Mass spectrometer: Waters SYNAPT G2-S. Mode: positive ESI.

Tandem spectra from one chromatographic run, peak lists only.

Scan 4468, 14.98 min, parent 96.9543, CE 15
#m/z  интенсивность
51.0113  35.8
60.9978  69.7
68.9144  35.8
68.9850  58.5
76.9392  50.9
80.9481  43.4
84.9647  30.2
85.9020  37.7
86.9051  100.0
88.9943  28.2
91.8877  79.2

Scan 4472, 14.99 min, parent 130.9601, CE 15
#m/z  интенсивность
100.1046  100.0
121.1595  29.4

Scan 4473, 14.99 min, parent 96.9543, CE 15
#m/z  интенсивность
56.5250  81.8
56.9086  56.0
64.0390  34.5
71.3915  100.0

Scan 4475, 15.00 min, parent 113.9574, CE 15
#m/z  интенсивность
102.9504  100.0
113.9565  72.7
